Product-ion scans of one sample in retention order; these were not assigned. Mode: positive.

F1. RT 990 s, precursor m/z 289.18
- (161.102 4.1)
- (228.989 8.9)
- (231.113 5.3)
- (243.057 12.7)
- (245.100 5.7)
- (247.160 4.3)
- (253.155 13.3)
- (261.124 7.2)
- (271.085 100.0)
- (272.223 4.2)

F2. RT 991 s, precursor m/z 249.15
- (136.998 9.9)
- (151.030 8.6)
- (189.101 12.1)
- (193.019 6.3)
- (200.054 5.3)
- (203.069 11.7)
- (205.034 4.7)
- (207.072 4.9)
- (221.012 6.0)
- (231.034 100.0)

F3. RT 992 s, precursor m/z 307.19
- (243.266 4.4)
- (247.124 5.9)
- (249.169 4.4)
- (250.889 6.7)
- (261.098 15.1)
- (263.211 4.3)
- (271.161 11.1)
- (279.173 5.4)
- (289.148 100.0)
- (290.052 3.5)

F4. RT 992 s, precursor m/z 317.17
- (229.052 4.1)
- (239.185 4.8)
- (253.207 4.6)
- (257.077 6.0)
- (259.164 4.0)
- (261.149 4.0)
- (271.107 13.8)
- (281.096 15.4)
- (289.058 5.0)
- (299.105 100.0)

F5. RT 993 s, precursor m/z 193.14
- (99.899 2.6)
- (118.925 100.0)
- (119.949 81.5)
- (151.054 2.3)
- (165.022 2.3)
- (175.143 7.4)

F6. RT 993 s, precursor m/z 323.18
- (259.158 8.1)
- (261.097 2.9)
- (263.143 7.2)
- (277.031 15.2)
- (278.901 2.8)
- (287.100 14.0)
- (293.111 6.1)
- (295.181 8.4)
- (305.074 100.0)
- (305.893 5.8)

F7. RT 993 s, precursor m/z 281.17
- (207.180 4.0)
- (219.036 4.7)
- (221.107 8.9)
- (225.217 4.4)
- (235.143 17.7)
- (239.055 5.7)
- (245.121 16.9)
- (253.150 10.1)
- (263.107 100.0)
- (264.043 5.1)

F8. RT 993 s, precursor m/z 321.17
- (247.157 3.9)
- (257.066 3.5)
- (259.167 5.0)
- (261.172 7.3)
- (275.139 14.1)
- (277.008 3.8)
- (279.020 4.4)
- (285.222 19.9)
- (293.000 5.9)
- (303.096 100.0)

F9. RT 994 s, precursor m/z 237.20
- (153.017 6.4)
- (163.039 6.9)
- (165.077 10.8)
- (177.013 14.9)
- (191.015 17.1)
- (192.148 12.0)
- (195.134 9.3)
- (201.016 7.3)
- (209.080 8.4)
- (219.062 100.0)

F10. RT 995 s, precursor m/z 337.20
- (151.048 7.3)
- (207.061 12.0)
- (209.076 6.9)
- (235.158 64.0)
- (277.103 12.7)
- (291.118 19.7)
- (301.115 13.4)
- (305.044 24.7)
- (309.080 9.1)
- (319.043 100.0)

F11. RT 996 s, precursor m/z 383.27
- (192.038 46.1)
- (295.141 4.0)
- (305.231 6.0)
- (323.186 6.0)
- (337.113 10.8)
- (339.188 5.1)
- (347.108 12.0)
- (355.254 5.9)
- (365.141 100.0)
- (366.000 9.7)

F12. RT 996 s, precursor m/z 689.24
- (471.207 9.1)
- (607.335 6.9)
- (625.305 7.0)
- (645.255 24.5)
- (652.309 20.8)
- (653.065 28.9)
- (670.062 31.4)
- (670.752 35.3)
- (671.331 100.0)
- (672.159 14.7)

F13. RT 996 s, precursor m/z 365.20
- (277.025 3.3)
- (301.091 8.3)
- (305.079 8.2)
- (319.121 19.2)
- (320.034 5.6)
- (321.122 3.9)
- (329.179 10.4)
- (346.221 10.7)
- (347.089 100.0)
- (348.047 5.1)

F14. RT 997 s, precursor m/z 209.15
- (121.024 5.4)
- (149.019 14.4)
- (153.113 8.8)
- (163.017 9.1)
- (173.023 15.9)
- (176.943 7.0)
- (181.044 14.3)
- (191.045 100.0)
- (194.117 5.7)
- (209.148 19.6)

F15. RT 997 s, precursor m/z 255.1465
- (195.044 7.7)
- (199.187 4.4)
- (209.131 8.3)
- (211.098 4.8)
- (213.179 10.2)
- (219.080 11.6)
- (223.046 4.6)
- (227.121 12.3)
- (237.079 100.0)
- (238.140 6.9)

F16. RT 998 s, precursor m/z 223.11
- (139.053 6.5)
- (148.985 37.7)
- (151.114 4.6)
- (163.037 100.0)
- (165.140 3.8)
- (172.089 10.2)
- (177.055 34.1)
- (181.041 3.0)
- (195.085 2.9)
- (205.038 90.2)

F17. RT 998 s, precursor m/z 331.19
- (203.094 57.5)
- (243.139 6.2)
- (249.070 4.6)
- (257.183 6.1)
- (267.254 11.2)
- (269.172 6.5)
- (271.224 4.5)
- (285.112 22.3)
- (295.208 10.9)
- (313.085 100.0)

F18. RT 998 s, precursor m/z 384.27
- (192.130 18.8)
- (193.121 21.8)
- (321.017 20.6)
- (338.257 11.1)
- (339.028 26.8)
- (348.111 11.7)
- (349.142 22.0)
- (366.091 100.0)
- (367.096 59.5)
- (369.954 11.2)

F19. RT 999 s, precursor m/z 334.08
- (269.210 4.5)
- (271.091 9.3)
- (272.120 23.2)
- (287.232 8.3)
- (288.142 8.6)
- (289.185 6.7)
- (306.113 6.5)
- (315.087 61.8)
- (316.150 100.0)
- (317.140 4.6)

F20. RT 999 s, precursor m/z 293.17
- (229.132 4.3)
- (231.225 3.1)
- (233.113 7.0)
- (237.188 3.8)
- (247.143 14.4)
- (257.124 14.3)
- (261.158 4.2)
- (265.116 12.3)
- (275.106 100.0)
- (276.141 3.2)

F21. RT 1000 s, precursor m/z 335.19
- (207.129 4.7)
- (259.160 4.0)
- (271.122 5.6)
- (273.140 3.7)
- (275.217 6.2)
- (288.998 13.0)
- (291.063 4.4)
- (299.110 16.9)
- (307.074 8.4)
- (317.020 100.0)

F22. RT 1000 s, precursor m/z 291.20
- (217.086 11.0)
- (231.020 16.8)
- (234.988 11.5)
- (245.032 21.4)
- (247.173 6.7)
- (249.038 7.9)
- (255.142 15.7)
- (258.957 4.5)
- (263.025 13.8)
- (273.040 100.0)

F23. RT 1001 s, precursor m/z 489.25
- (249.129 23.5)
- (267.013 48.0)
- (391.238 5.9)
- (425.103 6.7)
- (443.151 15.1)
- (453.149 25.1)
- (454.126 5.8)
- (470.361 20.9)
- (471.152 100.0)
- (472.032 5.2)

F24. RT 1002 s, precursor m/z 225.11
- (163.041 32.6)
- (164.004 100.0)
- (164.977 90.2)
- (172.126 12.5)
- (173.056 11.4)
- (177.045 6.9)
- (178.020 32.7)
- (179.030 26.0)
- (206.068 65.4)
- (207.027 58.3)

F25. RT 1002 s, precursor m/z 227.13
- (123.039 13.3)
- (136.956 10.4)
- (147.040 8.8)
- (164.934 26.4)
- (167.009 15.3)
- (167.923 8.8)
- (171.041 9.6)
- (181.154 10.3)
- (199.116 18.3)
- (209.107 100.0)

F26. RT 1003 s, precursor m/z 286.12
- (229.159 13.5)
- (240.209 36.8)
- (241.140 18.6)
- (244.186 19.7)
- (250.141 25.0)
- (251.166 11.6)
- (258.199 13.9)
- (267.256 44.1)
- (268.117 100.0)
- (269.069 25.9)

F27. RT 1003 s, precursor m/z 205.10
- (159.024 2.2)
- (162.982 61.7)
- (171.007 3.3)
- (172.056 19.1)
- (176.987 100.0)
- (186.964 8.8)

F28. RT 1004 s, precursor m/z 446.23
- (163.073 7.2)
- (164.005 3.5)
- (177.065 2.9)
- (178.117 2.8)
- (205.245 2.0)
- (223.056 100.0)
- (224.079 59.4)
- (427.235 11.5)
- (428.177 13.6)
- (429.109 4.7)

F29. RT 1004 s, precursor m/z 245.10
- (161.044 7.1)
- (171.053 9.5)
- (184.974 14.9)
- (199.176 24.5)
- (201.167 9.5)
- (203.137 52.0)
- (209.072 8.6)
- (217.076 28.5)
- (227.039 100.0)
- (228.097 9.8)

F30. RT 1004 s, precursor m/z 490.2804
- (249.166 9.8)
- (267.053 21.5)
- (268.137 21.6)
- (426.997 11.0)
- (445.217 9.8)
- (454.302 15.7)
- (455.090 18.1)
- (471.222 26.1)
- (472.133 100.0)
- (472.978 50.0)

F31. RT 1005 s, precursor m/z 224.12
- (151.047 4.2)
- (163.055 100.0)
- (164.006 30.8)
- (172.091 10.9)
- (173.060 4.1)
- (177.028 28.9)
- (178.008 10.5)
- (205.020 46.4)
- (206.048 20.4)

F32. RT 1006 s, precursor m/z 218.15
- (125.951 10.4)
- (138.094 3.6)
- (168.016 20.0)
- (172.138 4.3)
- (176.071 10.9)
- (177.004 5.6)
- (186.051 9.7)
- (190.097 12.4)
- (200.086 100.0)
- (201.012 4.8)

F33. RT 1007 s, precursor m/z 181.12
- (94.964 16.0)
- (107.032 17.3)
- (121.038 14.1)
- (123.049 8.8)
- (124.938 6.7)
- (135.092 94.0)
- (138.996 23.0)
- (144.998 22.8)
- (152.980 12.9)
- (163.073 100.0)

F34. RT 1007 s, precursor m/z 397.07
- (164.036 16.3)
- (251.079 14.8)
- (252.049 20.9)
- (272.917 5.1)
- (329.043 4.8)
- (333.170 6.0)
- (351.142 11.5)
- (360.154 4.8)
- (361.162 14.0)
- (379.031 100.0)

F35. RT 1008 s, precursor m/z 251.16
- (191.131 5.7)
- (193.093 18.7)
- (195.137 3.6)
- (205.137 13.4)
- (207.089 5.9)
- (209.138 4.1)
- (215.132 7.8)
- (223.051 4.6)
- (232.233 3.5)
- (233.068 100.0)

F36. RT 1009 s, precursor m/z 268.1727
- (206.049 12.7)
- (208.066 2.4)
- (222.171 6.4)
- (223.072 20.2)
- (232.199 2.3)
- (250.060 100.0)
- (251.091 4.4)

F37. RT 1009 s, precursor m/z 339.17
- (293.062 3.3)
- (296.279 2.4)
- (303.206 3.6)
- (309.108 7.7)
- (310.145 2.2)
- (321.047 26.6)
- (321.987 2.4)
- (323.061 5.7)
- (324.165 100.0)
- (325.086 22.7)

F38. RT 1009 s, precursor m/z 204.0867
- (84.076 3.8)
- (125.990 54.2)
- (138.072 10.9)
- (143.947 5.2)
- (158.209 4.1)
- (162.060 8.9)
- (167.941 31.4)
- (176.163 9.5)
- (185.992 100.0)
- (188.839 3.7)

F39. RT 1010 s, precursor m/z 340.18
- (247.026 1.9)
- (295.094 3.6)
- (296.239 1.7)
- (309.135 5.1)
- (322.128 13.4)
- (323.107 22.0)
- (324.158 59.3)
- (325.218 32.5)
- (326.106 4.4)
- (340.181 100.0)

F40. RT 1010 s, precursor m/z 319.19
- (243.243 5.8)
- (245.061 7.9)
- (255.209 5.7)
- (257.211 5.7)
- (259.120 7.2)
- (273.106 22.2)
- (275.091 7.3)
- (283.107 20.7)
- (291.144 5.9)
- (301.070 100.0)

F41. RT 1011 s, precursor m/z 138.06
- (71.962 2.1)
- (81.892 9.0)
- (93.122 3.5)
- (95.009 15.1)
- (96.020 100.0)
- (96.994 32.9)
- (110.082 31.1)
- (120.045 20.2)
- (121.131 8.8)
- (122.910 6.9)

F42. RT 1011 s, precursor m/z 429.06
- (323.301 7.2)
- (327.144 6.8)
- (365.122 7.4)
- (367.117 6.7)
- (383.282 18.6)
- (384.140 6.9)
- (385.365 7.7)
- (393.188 19.7)
- (410.200 30.7)
- (411.127 100.0)

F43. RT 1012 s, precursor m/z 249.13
- (177.068 37.1)
- (189.106 30.8)
- (191.074 10.7)
- (193.059 62.1)
- (200.131 42.8)
- (203.138 16.5)
- (205.085 100.0)
- (219.064 14.0)
- (221.043 14.9)
- (231.057 96.0)

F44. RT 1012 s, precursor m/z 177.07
- (143.050 6.5)
- (144.057 9.2)
- (148.967 10.6)
- (159.015 7.0)
- (161.959 100.0)

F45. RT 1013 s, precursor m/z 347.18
- (265.095 4.2)
- (273.084 4.6)
- (283.145 6.5)
- (287.205 8.6)
- (301.160 14.4)
- (303.112 6.3)
- (311.128 20.2)
- (319.139 3.9)
- (329.137 100.0)
- (330.148 6.8)

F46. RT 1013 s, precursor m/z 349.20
- (222.173 4.9)
- (233.088 4.3)
- (285.294 9.6)
- (287.286 4.1)
- (289.215 6.9)
- (303.077 13.8)
- (305.124 7.6)
- (313.086 21.9)
- (331.057 100.0)
- (332.121 5.8)

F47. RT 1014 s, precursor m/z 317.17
- (215.021 5.9)
- (239.160 5.4)
- (243.136 7.0)
- (253.127 5.7)
- (257.136 9.1)
- (271.097 18.4)
- (275.023 4.1)
- (281.047 13.7)
- (289.039 6.7)
- (299.139 100.0)

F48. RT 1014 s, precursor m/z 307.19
- (233.197 5.2)
- (243.174 7.1)
- (247.051 8.6)
- (251.072 7.4)
- (261.130 14.3)
- (263.073 5.8)
- (271.139 14.0)
- (279.193 6.6)
- (289.065 100.0)
- (290.017 5.7)

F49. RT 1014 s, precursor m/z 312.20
- (184.200 7.0)
- (230.174 6.3)
- (249.225 6.3)
- (266.080 21.3)
- (266.993 35.6)
- (276.227 10.8)
- (279.928 7.2)
- (284.139 11.9)
- (294.076 100.0)
- (294.940 26.5)

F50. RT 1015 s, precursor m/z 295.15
- (209.121 3.5)
- (221.066 100.0)
- (231.168 5.4)
- (235.271 5.0)
- (249.095 10.0)
- (253.142 4.3)
- (259.086 8.3)
- (266.975 3.8)
- (277.047 70.8)
- (278.110 3.7)

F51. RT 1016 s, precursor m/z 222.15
- (87.920 14.8)
- (116.139 10.8)
- (129.990 15.1)
- (147.952 48.6)
- (175.886 10.3)
- (178.044 6.6)
- (179.031 6.6)
- (180.010 10.1)
- (204.105 100.0)
- (204.891 8.9)

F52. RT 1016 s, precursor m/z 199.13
- (83.951 2.9)
- (86.071 4.8)
- (111.943 2.9)
- (142.961 5.7)
- (153.018 4.8)
- (155.955 3.1)
- (157.168 5.0)
- (171.017 8.2)
- (181.047 100.0)
- (182.015 4.0)

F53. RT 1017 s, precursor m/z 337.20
- (235.120 20.4)
- (277.027 7.7)
- (289.126 8.6)
- (291.186 17.9)
- (293.065 6.0)
- (301.139 21.2)
- (305.093 7.2)
- (309.156 7.3)
- (319.056 100.0)
- (320.042 8.9)

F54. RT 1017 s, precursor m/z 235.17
- (161.051 4.0)
- (164.979 3.4)
- (175.058 22.8)
- (177.009 7.5)
- (179.063 10.9)
- (189.071 8.8)
- (191.040 14.3)
- (193.162 7.1)
- (207.076 5.1)
- (217.014 100.0)

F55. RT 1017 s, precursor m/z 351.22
- (273.096 5.0)
- (287.191 3.8)
- (291.147 4.5)
- (297.187 4.4)
- (305.127 13.9)
- (309.120 4.0)
- (315.133 22.1)
- (333.133 100.0)
- (334.011 6.6)
- (351.220 4.6)

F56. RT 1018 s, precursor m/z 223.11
- (150.923 4.4)
- (162.968 100.0)
- (172.045 11.5)
- (176.960 31.3)
- (205.055 60.1)

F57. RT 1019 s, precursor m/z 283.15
- (124.975 3.2)
- (177.088 2.9)
- (205.000 36.6)
- (219.210 5.0)
- (223.079 100.0)
- (237.103 7.9)
- (241.052 7.1)
- (247.073 6.3)
- (255.105 8.5)
- (265.115 69.2)

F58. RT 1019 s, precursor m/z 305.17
- (231.055 5.3)
- (241.204 5.6)
- (245.096 13.2)
- (247.175 5.7)
- (259.081 19.4)
- (261.123 5.9)
- (269.117 16.3)
- (277.100 8.7)
- (287.158 100.0)
- (288.006 9.1)

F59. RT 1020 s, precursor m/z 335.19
- (206.973 4.1)
- (271.251 9.4)
- (273.100 5.4)
- (275.206 5.9)
- (281.273 5.5)
- (289.089 14.5)
- (291.240 7.0)
- (299.074 22.6)
- (307.197 6.0)
- (317.054 100.0)

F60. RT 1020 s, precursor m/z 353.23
- (225.211 6.1)
- (289.090 4.8)
- (293.212 9.8)
- (307.094 19.3)
- (309.260 4.5)
- (317.156 17.7)
- (321.030 4.8)
- (334.207 6.5)
- (335.082 100.0)
- (336.048 13.6)

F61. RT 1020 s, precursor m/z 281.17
- (221.044 11.2)
- (223.215 4.9)
- (235.112 14.2)
- (237.147 6.3)
- (239.082 7.1)
- (245.196 14.2)
- (249.127 6.0)
- (253.127 6.8)
- (263.122 100.0)
- (264.002 4.0)

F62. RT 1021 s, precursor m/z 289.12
- (214.983 11.1)
- (227.153 7.5)
- (229.196 8.5)
- (231.108 6.9)
- (243.155 19.9)
- (245.096 9.2)
- (247.084 7.9)
- (261.134 10.2)
- (270.195 25.3)
- (271.077 100.0)

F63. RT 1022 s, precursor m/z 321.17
- (257.071 7.3)
- (259.173 4.2)
- (261.062 8.4)
- (275.081 18.0)
- (277.144 4.6)
- (279.096 6.6)
- (285.085 19.8)
- (293.137 8.9)
- (303.063 100.0)
- (304.091 4.7)

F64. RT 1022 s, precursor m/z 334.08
- (273.178 10.6)
- (287.046 18.1)
- (288.139 15.7)
- (289.113 15.4)
- (297.156 12.9)
- (298.149 20.9)
- (306.151 11.5)
- (315.143 92.4)
- (316.179 100.0)
- (317.098 18.0)

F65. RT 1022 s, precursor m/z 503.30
- (375.233 14.1)
- (441.174 7.3)
- (445.467 5.7)
- (449.087 6.1)
- (457.163 17.7)
- (467.129 25.9)
- (470.857 5.5)
- (475.318 5.4)
- (485.096 100.0)
- (486.184 6.8)

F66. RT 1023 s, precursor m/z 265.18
- (191.035 2.5)
- (201.103 3.0)
- (205.070 49.1)
- (209.010 2.6)
- (219.104 12.8)
- (223.137 4.7)
- (229.076 4.6)
- (237.108 5.2)
- (247.054 100.0)
- (265.179 4.8)

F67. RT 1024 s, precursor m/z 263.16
- (118.942 4.3)
- (189.141 4.5)
- (203.112 13.6)
- (207.142 4.6)
- (217.212 14.2)
- (219.130 5.2)
- (221.062 9.4)
- (227.130 7.6)
- (235.048 7.1)
- (245.094 100.0)

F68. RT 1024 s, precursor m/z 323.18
- (261.282 5.7)
- (263.037 12.4)
- (277.061 14.9)
- (278.080 16.8)
- (279.075 5.8)
- (287.081 24.6)
- (291.146 6.1)
- (295.155 7.1)
- (305.100 100.0)
- (306.004 8.7)

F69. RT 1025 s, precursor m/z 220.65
- (161.067 22.1)
- (175.131 18.6)
- (176.098 16.7)
- (177.137 21.6)
- (177.932 16.3)
- (179.038 23.9)
- (192.170 23.1)
- (193.045 24.2)
- (202.031 51.1)
- (203.083 100.0)

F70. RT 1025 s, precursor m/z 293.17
- (205.126 6.5)
- (219.095 14.8)
- (229.139 7.9)
- (232.113 5.9)
- (233.074 9.0)
- (247.068 26.9)
- (257.121 15.6)
- (265.029 7.6)
- (275.026 100.0)
- (276.054 6.2)

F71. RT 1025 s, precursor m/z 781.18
- (371.443 13.1)
- (677.342 15.6)
- (719.481 14.1)
- (720.085 10.3)
- (735.615 14.9)
- (737.305 24.4)
- (744.961 23.9)
- (745.704 19.0)
- (762.321 33.2)
- (763.244 100.0)

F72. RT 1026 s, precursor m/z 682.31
- (628.440 10.6)
- (635.374 8.4)
- (637.271 18.6)
- (645.232 16.1)
- (646.088 12.2)
- (647.018 21.2)
- (658.761 9.6)
- (663.269 32.3)
- (664.056 100.0)
- (665.055 25.4)

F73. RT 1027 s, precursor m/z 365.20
- (247.174 3.7)
- (279.092 28.0)
- (301.112 6.3)
- (305.045 5.4)
- (307.203 4.3)
- (319.187 12.6)
- (329.118 16.3)
- (346.116 6.4)
- (347.100 100.0)
- (348.090 7.6)

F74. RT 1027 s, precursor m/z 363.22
- (235.083 6.1)
- (291.199 4.0)
- (299.069 6.4)
- (303.217 9.6)
- (307.061 5.1)
- (317.059 17.6)
- (327.090 14.2)
- (344.256 5.1)
- (345.062 100.0)
- (346.144 8.7)

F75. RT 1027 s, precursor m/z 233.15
- (149.043 5.5)
- (171.136 7.0)
- (173.037 42.9)
- (175.003 12.9)
- (177.087 9.9)
- (187.022 34.1)
- (189.065 5.9)
- (191.009 53.9)
- (205.150 18.8)
- (214.962 100.0)

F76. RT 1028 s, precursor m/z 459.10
- (249.143 10.4)
- (277.156 10.2)
- (295.177 19.4)
- (296.119 10.8)
- (313.185 18.1)
- (395.270 15.6)
- (413.103 22.8)
- (423.167 40.9)
- (440.170 38.3)
- (441.117 100.0)

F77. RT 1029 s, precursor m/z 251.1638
- (187.020 3.8)
- (189.215 4.2)
- (191.100 5.8)
- (193.144 37.0)
- (205.120 12.8)
- (207.161 5.1)
- (209.093 4.9)
- (215.099 10.3)
- (223.112 7.7)
- (233.097 100.0)

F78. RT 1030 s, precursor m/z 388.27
- (261.211 8.7)
- (316.159 8.4)
- (324.787 19.6)
- (326.035 8.3)
- (341.972 10.7)
- (343.036 33.6)
- (343.877 9.0)
- (352.258 20.6)
- (370.183 100.0)
- (371.008 46.3)

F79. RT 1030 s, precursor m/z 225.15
- (164.982 21.4)
- (169.067 5.3)
- (178.978 12.7)
- (183.071 9.3)
- (189.126 5.7)
- (193.031 14.9)
- (197.130 11.4)
- (207.079 100.0)
- (208.037 8.1)
- (208.901 5.4)

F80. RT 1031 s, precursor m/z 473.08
- (326.943 9.1)
- (345.084 17.9)
- (409.181 12.2)
- (410.027 7.5)
- (427.242 19.4)
- (428.243 6.9)
- (436.168 8.5)
- (437.172 29.9)
- (454.260 69.0)
- (455.197 100.0)

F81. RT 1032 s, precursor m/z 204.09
- (125.956 57.9)
- (136.098 2.3)
- (137.926 5.7)
- (144.109 4.3)
- (162.077 7.0)
- (163.008 2.0)
- (168.129 32.7)
- (175.912 3.3)
- (185.973 100.0)
- (187.124 4.0)

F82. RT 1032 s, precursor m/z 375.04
- (207.121 3.0)
- (247.126 100.0)
- (248.092 4.2)
- (311.139 2.5)
- (313.109 2.6)
- (328.299 3.0)
- (329.199 6.9)
- (339.144 8.5)
- (356.184 10.2)
- (357.161 40.5)

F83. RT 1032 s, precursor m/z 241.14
- (120.990 27.5)
- (135.014 19.7)
- (163.040 16.2)
- (181.048 25.5)
- (185.143 5.5)
- (195.108 6.5)
- (198.964 9.9)
- (205.076 56.2)
- (213.188 11.0)
- (223.029 100.0)

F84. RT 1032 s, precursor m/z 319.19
- (241.122 5.3)
- (245.064 7.6)
- (255.179 6.8)
- (259.254 7.2)
- (265.132 4.7)
- (273.142 17.6)
- (283.158 16.1)
- (289.160 4.2)
- (291.154 7.3)
- (301.099 100.0)

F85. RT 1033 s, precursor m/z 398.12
- (139.028 46.5)
- (253.068 7.4)
- (334.200 6.8)
- (338.103 6.0)
- (352.224 6.1)
- (353.079 17.2)
- (363.116 10.1)
- (379.196 27.8)
- (380.086 100.0)
- (381.185 17.3)

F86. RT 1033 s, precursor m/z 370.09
- (138.993 31.3)
- (288.168 11.7)
- (307.098 11.0)
- (323.111 10.7)
- (324.169 18.7)
- (325.013 17.3)
- (334.105 15.1)
- (351.092 75.9)
- (352.189 100.0)
- (352.955 53.9)

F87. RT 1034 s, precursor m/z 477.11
- (323.259 5.0)
- (413.188 5.6)
- (431.184 15.9)
- (432.084 3.4)
- (433.136 4.3)
- (440.036 4.7)
- (441.145 28.6)
- (458.182 35.7)
- (459.036 100.0)
- (460.083 8.5)

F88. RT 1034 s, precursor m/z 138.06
- (94.999 10.2)
- (95.979 100.0)
- (97.010 40.9)
- (110.011 15.2)
- (110.878 8.7)
- (120.017 13.5)
- (121.113 15.1)

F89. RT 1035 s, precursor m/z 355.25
- (273.125 5.2)
- (277.251 4.9)
- (291.143 4.6)
- (309.077 18.0)
- (310.162 8.6)
- (311.108 5.9)
- (319.155 14.5)
- (327.152 5.6)
- (337.084 100.0)
- (338.165 15.8)

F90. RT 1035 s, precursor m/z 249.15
- (147.075 5.3)
- (175.198 6.6)
- (189.236 9.9)
- (191.087 7.1)
- (193.063 7.1)
- (203.141 22.4)
- (205.083 8.3)
- (207.157 8.7)
- (221.134 8.3)
- (231.072 100.0)

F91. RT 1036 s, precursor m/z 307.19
- (215.168 4.9)
- (245.177 6.9)
- (247.115 6.5)
- (261.063 17.8)
- (263.089 4.3)
- (271.212 10.8)
- (279.129 4.7)
- (288.210 5.3)
- (289.073 100.0)
- (290.093 6.9)

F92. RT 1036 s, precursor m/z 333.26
- (215.214 2.2)
- (233.295 3.0)
- (251.127 3.8)
- (269.189 53.0)
- (279.116 5.7)
- (287.130 4.3)
- (297.165 60.6)
- (315.120 100.0)

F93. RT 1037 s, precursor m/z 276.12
- (217.236 14.5)
- (220.022 9.5)
- (229.996 18.2)
- (233.126 8.8)
- (234.053 20.6)
- (240.149 10.8)
- (248.141 23.1)
- (257.156 24.5)
- (258.019 100.0)
- (259.082 15.2)

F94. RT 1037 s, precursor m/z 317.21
- (148.969 8.3)
- (175.027 11.9)
- (215.253 6.3)
- (243.225 7.1)
- (253.180 13.5)
- (261.125 7.1)
- (271.128 100.0)
- (281.074 13.6)
- (289.052 8.0)
- (299.085 86.6)

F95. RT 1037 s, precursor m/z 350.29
- (223.138 5.4)
- (273.264 6.5)
- (304.111 13.9)
- (305.134 22.6)
- (308.227 6.2)
- (314.092 9.5)
- (315.050 8.2)
- (318.091 5.6)
- (332.113 100.0)
- (333.038 44.0)

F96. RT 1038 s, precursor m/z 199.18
- (82.921 12.2)
- (97.934 13.1)
- (111.015 9.5)
- (143.040 17.4)
- (153.068 28.2)
- (157.136 30.0)
- (163.061 12.4)
- (171.036 22.8)
- (181.014 100.0)
- (181.919 15.6)

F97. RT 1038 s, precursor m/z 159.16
- (56.963 3.2)
- (101.990 100.0)
- (102.961 40.1)
- (116.049 4.9)
- (117.071 3.0)

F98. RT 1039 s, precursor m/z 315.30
- (158.062 100.0)
- (187.044 3.5)
- (241.092 6.5)
- (255.224 4.9)
- (259.169 3.4)
- (269.108 14.8)
- (271.094 4.1)
- (273.243 3.3)
- (279.166 4.5)
- (297.127 46.2)

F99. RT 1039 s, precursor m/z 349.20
- (221.052 3.0)
- (267.187 4.1)
- (285.166 5.3)
- (287.076 3.3)
- (289.163 6.3)
- (291.152 4.2)
- (303.214 10.8)
- (313.153 19.8)
- (317.223 4.4)
- (331.153 100.0)

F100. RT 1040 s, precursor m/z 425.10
- (378.104 1.5)
- (379.054 7.0)
- (380.177 1.7)
- (381.139 2.0)
- (392.228 2.0)
- (397.187 11.9)
- (398.059 4.1)
- (406.181 2.5)
- (407.091 6.9)
- (425.099 100.0)

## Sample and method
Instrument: 7T LTQ FT Ultra, Thermo Fisher Scientific
Study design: Dissolved organic matter in reef seawater was profiled to test how sponge metabolism changes its composition. Seawater entering (inhalant) and exiting (exhalent) two Caribbean sponge species was compared with off reef seawater.
Sample: run type: pooled QC; method: reverse phase LC, positive ESI, FT-ICR
Study: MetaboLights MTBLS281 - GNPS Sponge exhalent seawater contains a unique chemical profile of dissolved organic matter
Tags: Coral reef sea water
